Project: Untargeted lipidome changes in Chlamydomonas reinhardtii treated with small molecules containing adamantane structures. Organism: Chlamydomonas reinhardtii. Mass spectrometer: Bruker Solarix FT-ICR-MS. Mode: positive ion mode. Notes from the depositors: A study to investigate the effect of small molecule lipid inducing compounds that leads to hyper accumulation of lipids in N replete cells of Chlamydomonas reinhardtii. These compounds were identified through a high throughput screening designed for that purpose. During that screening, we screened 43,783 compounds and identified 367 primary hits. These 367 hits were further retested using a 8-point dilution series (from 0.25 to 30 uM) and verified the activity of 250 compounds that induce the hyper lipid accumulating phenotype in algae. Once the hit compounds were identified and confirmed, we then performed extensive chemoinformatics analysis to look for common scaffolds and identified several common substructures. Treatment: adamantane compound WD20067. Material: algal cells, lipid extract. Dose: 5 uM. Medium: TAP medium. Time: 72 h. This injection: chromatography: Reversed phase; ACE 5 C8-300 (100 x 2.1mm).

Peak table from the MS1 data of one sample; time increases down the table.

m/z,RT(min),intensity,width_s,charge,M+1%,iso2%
646.208,1.47,2.3e6,6,-,-,-
1944.906,1.60,2.9e6,41,-,-,-
1940.654,1.63,4.6e6,7,-,-,-
646.354,1.63,2.6e6,3,-,-,-
646.817,1.63,2.1e6,5,-,-,-
646.713,1.64,2.2e6,5,-,-,-
1936.501,1.70,5.8e6,41,-,-,-
1924.027,1.77,2.9e6,41,-,-,-
1940.727,1.86,4.5e6,13,-,-,-
1936.521,1.94,5.8e6,7,-,-,-
646.871,1.95,2.0e6,6,-,-,-
1944.933,1.96,2.7e6,9,-,-,-
1932.345,1.98,5.3e6,7,-,-,-
646.348,1.98,2.7e6,9,-,-,-
646.814,1.98,2.1e6,8,-,-,-
645.883,1.98,2.1e6,8,-,-,-
646.321,2.03,2.4e6,4,-,-,-
646.446,2.06,2.3e6,5,-,-,-
1936.509,2.11,5.7e6,5,-,-,-
1944.916,2.11,2.9e6,5,-,-,-
1940.704,2.13,4.5e6,5,-,-,-
1924.026,2.24,3.0e6,8,-,-,-
1944.901,2.25,2.8e6,8,-,-,-
1932.329,2.26,5.3e6,14,-,-,-
1923.997,2.33,3.0e6,25,-,-,-
1944.876,2.34,2.9e6,25,-,-,-
646.450,2.55,2.3e6,4,-,-,-
646.223,2.63,2.8e6,3,-,-,-
1936.470,2.70,5.8e6,25,-,-,-
1932.295,2.70,5.4e6,25,-,-,-
1940.670,2.70,4.6e6,25,-,-,-
1932.332,2.79,5.3e6,14,-,-,-
646.278,2.79,2.2e6,3,-,-,-
1928.174,2.83,4.3e6,14,-,-,-
1924.035,2.85,2.9e6,14,-,-,-
1936.507,2.90,5.8e6,14,-,-,-
646.106,2.99,2.9e6,7,-,-,-
646.573,2.99,2.2e6,7,-,-,-
1936.490,3.04,5.9e6,8,-,-,-
1944.896,3.04,3.0e6,8,-,-,-
